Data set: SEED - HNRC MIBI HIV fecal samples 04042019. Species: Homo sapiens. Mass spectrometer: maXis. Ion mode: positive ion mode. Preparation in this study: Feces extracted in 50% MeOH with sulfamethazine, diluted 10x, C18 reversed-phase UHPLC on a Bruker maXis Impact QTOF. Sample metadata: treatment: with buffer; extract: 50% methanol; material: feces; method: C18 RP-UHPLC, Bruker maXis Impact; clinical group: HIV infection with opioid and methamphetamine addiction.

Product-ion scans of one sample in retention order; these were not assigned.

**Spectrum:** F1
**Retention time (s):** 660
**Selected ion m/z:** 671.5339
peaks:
(323.279 53),
(341.290 71),
(416.322 146),
(417.326 39),
(669.430 914),
(671.534 1000)
//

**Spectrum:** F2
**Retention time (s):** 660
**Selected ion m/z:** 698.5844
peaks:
(135.119 58),
(149.136 94),
(158.087 71),
(163.153 41),
(177.130 60),
(189.168 46),
(191.149 41),
(226.147 46),
(252.166 54),
(323.280 462),
(324.284 113),
(341.291 464),
(342.295 150),
(416.323 1000),
(417.327 301),
(418.332 53)
//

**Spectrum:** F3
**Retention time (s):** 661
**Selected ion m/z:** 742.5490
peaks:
(460.289 207),
(461.291 67),
(687.504 10),
(742.549 1000)
//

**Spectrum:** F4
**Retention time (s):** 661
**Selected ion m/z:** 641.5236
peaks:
(357.289 13),
(360.336 12),
(361.243 139),
(362.243 10),
(638.465 11),
(638.534 18),
(639.427 11),
(639.542 20),
(641.522 1000)
//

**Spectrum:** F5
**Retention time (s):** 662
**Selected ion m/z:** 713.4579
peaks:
(165.096 6),
(460.289 104),
(461.292 21),
(711.428 5),
(713.458 1000)
//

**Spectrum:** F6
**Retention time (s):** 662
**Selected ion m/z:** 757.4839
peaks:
(416.326 14),
(472.244 22),
(473.250 15),
(701.524 32),
(702.520 9),
(755.621 15),
(757.482 1000)
//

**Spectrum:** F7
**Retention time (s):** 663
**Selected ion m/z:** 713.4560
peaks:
(355.072 5),
(460.290 69),
(461.297 9),
(642.516 8),
(711.454 6),
(713.456 1000)
//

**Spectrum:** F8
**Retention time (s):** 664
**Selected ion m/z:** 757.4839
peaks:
(149.136 9),
(416.323 11),
(472.236 9),
(474.235 13),
(625.414 10),
(701.521 21),
(702.528 14),
(754.016 10),
(754.582 9),
(755.537 11),
(755.625 9),
(757.485 1000)
//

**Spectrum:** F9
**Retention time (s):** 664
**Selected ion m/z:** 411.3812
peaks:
(177.134 22),
(186.120 25),
(187.127 470),
(188.130 71),
(200.134 70),
(201.142 48),
(213.148 43),
(396.359 47),
(397.373 29),
(411.382 1000)
//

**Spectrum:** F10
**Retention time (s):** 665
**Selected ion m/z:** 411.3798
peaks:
(149.137 29),
(173.109 44),
(174.122 28),
(186.118 48),
(187.125 500),
(188.131 42),
(201.143 28),
(213.144 27),
(396.355 82),
(397.361 20),
(411.379 1000)
//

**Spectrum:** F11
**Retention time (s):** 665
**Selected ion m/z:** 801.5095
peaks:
(277.221 19),
(742.478 16),
(742.546 94),
(743.543 82),
(744.549 21),
(801.511 1000)
//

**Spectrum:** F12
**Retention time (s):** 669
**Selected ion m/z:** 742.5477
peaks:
(460.282 285),
(461.293 95),
(581.381 34),
(615.512 73),
(703.544 35),
(704.546 52),
(739.510 59),
(740.008 43),
(742.549 1000)
//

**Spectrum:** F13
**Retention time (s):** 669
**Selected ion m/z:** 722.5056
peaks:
(166.093 51),
(326.715 46),
(337.275 55),
(460.329 48),
(465.376 106),
(495.272 55),
(558.428 44),
(641.523 145),
(642.528 84),
(669.435 91),
(685.439 69),
(686.434 43),
(688.791 45),
(719.503 132),
(719.565 119),
(720.493 43),
(720.580 108),
(722.504 1000)
//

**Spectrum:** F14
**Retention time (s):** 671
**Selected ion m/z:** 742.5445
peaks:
(325.216 35),
(460.286 229),
(461.294 69),
(490.357 34),
(703.537 33),
(742.548 1000)
//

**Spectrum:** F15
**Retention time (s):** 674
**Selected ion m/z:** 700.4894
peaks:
(109.107 50),
(341.287 61),
(355.076 72),
(416.323 130),
(537.356 80),
(577.492 54),
(581.371 69),
(697.416 51),
(697.589 79),
(698.131 55),
(698.789 57),
(698.935 51),
(700.493 1000)
//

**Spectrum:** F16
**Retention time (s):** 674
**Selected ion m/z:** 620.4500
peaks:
(121.066 65),
(133.088 152),
(165.096 155),
(233.196 152),
(274.937 65),
(277.225 156),
(290.934 85),
(291.944 55),
(331.960 70),
(349.970 72),
(352.948 59),
(373.969 56),
(393.974 320),
(413.980 79),
(415.981 107),
(455.994 191),
(476.002 203),
(477.999 435),
(478.996 59),
(491.296 56),
(540.015 1000),
(541.015 264),
(545.494 60),
(558.024 274),
(603.417 105),
(617.296 55),
(617.477 69),
(620.458 69)
//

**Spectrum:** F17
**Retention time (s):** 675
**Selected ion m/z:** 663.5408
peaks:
(89.061 143),
(133.086 274),
(177.114 151),
(233.196 173),
(277.223 224),
(463.361 645),
(464.365 398),
(581.370 140),
(660.445 126),
(661.441 91),
(661.522 106),
(663.541 1000)
//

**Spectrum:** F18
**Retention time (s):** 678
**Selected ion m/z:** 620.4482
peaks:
(133.088 224),
(165.095 90),
(177.116 100),
(233.197 107),
(277.220 210),
(289.947 135),
(315.189 59),
(333.956 132),
(351.968 114),
(352.953 62),
(393.978 259),
(413.982 222),
(415.981 120),
(416.977 97),
(455.990 340),
(457.999 66),
(476.003 249),
(477.999 459),
(540.012 1000),
(541.020 167),
(545.485 61),
(558.023 293),
(559.531 305),
(560.526 107),
(603.424 115),
(617.453 57),
(618.582 66),
(620.448 89)
//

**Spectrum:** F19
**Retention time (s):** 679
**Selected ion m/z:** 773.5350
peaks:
(149.099 48),
(223.064 41),
(495.262 40),
(639.547 53),
(703.546 39),
(713.447 99),
(714.466 39),
(770.527 153),
(771.037 222),
(771.538 136),
(772.034 55),
(773.538 1000)
//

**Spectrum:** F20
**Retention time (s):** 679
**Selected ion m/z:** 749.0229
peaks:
(163.116 75),
(177.114 65),
(203.123 108),
(277.223 70),
(325.212 83),
(326.212 127),
(461.288 69),
(465.379 88),
(581.363 86),
(625.395 115),
(669.433 323),
(670.426 121),
(683.502 592),
(684.511 111),
(703.532 144),
(704.534 171),
(713.461 108),
(745.195 74),
(745.566 65),
(749.022 1000)
//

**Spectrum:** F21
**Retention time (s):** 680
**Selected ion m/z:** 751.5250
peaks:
(233.194 44),
(277.220 37),
(278.226 22),
(325.208 24),
(403.259 26),
(583.485 23),
(625.392 29),
(669.432 141),
(670.426 31),
(671.433 23),
(683.509 186),
(684.509 78),
(685.505 27),
(703.549 41),
(704.536 22),
(713.444 26),
(748.519 219),
(748.627 32),
(749.019 178),
(749.530 174),
(751.525 1000)
//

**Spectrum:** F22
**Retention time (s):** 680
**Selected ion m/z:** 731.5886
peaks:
(449.293 27),
(460.279 15),
(490.329 15),
(609.483 14),
(665.547 23),
(728.010 37),
(728.512 27),
(729.434 60),
(729.513 248),
(730.012 198),
(731.588 1000)
//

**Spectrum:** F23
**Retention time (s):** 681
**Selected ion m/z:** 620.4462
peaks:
(89.062 107),
(133.086 127),
(165.093 81),
(233.194 182),
(269.938 82),
(277.219 166),
(289.949 115),
(290.931 90),
(322.261 75),
(331.957 118),
(351.965 107),
(393.975 218),
(413.976 127),
(415.977 182),
(455.994 231),
(457.992 127),
(476.002 228),
(477.998 509),
(478.997 86),
(540.011 1000),
(541.020 150),
(545.497 98),
(558.027 344),
(559.534 181),
(560.529 79),
(581.537 80),
(583.479 98),
(617.433 71)
//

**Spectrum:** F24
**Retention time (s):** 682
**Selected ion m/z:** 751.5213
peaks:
(133.087 48),
(259.208 35),
(275.241 55),
(277.223 86),
(301.217 34),
(327.226 31),
(583.472 45),
(584.483 46),
(669.426 209),
(670.425 62),
(683.509 193),
(684.515 72),
(703.530 188),
(704.535 75),
(705.554 52),
(713.459 40),
(748.515 196),
(749.016 247),
(749.517 148),
(749.605 35),
(750.019 62),
(751.523 1000)
//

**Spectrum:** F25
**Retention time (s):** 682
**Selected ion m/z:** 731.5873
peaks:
(728.018 40),
(729.420 91),
(729.511 916),
(730.011 1000),
(731.588 528)
//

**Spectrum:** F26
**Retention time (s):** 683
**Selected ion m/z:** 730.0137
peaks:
(277.217 32),
(581.378 42),
(625.403 43),
(669.422 75),
(685.453 30),
(686.439 35),
(726.500 133),
(727.005 195),
(727.509 82),
(727.575 34),
(728.013 50),
(728.465 27),
(730.014 1000)
//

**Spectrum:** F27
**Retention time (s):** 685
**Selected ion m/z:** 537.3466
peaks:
(281.298 33),
(282.284 174),
(283.286 42),
(299.310 47),
(537.346 1000)
//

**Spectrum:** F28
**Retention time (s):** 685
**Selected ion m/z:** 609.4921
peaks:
(327.233 1000),
(328.235 259),
(606.529 47),
(607.523 65),
(609.493 391)
//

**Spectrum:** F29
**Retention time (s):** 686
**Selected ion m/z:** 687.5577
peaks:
(321.242 21),
(405.267 126),
(684.563 32),
(685.346 19),
(685.438 106),
(685.986 25),
(687.562 1000)
//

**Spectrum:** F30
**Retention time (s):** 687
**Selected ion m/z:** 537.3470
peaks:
(281.299 26),
(282.284 132),
(283.286 27),
(299.310 29),
(537.346 1000)
//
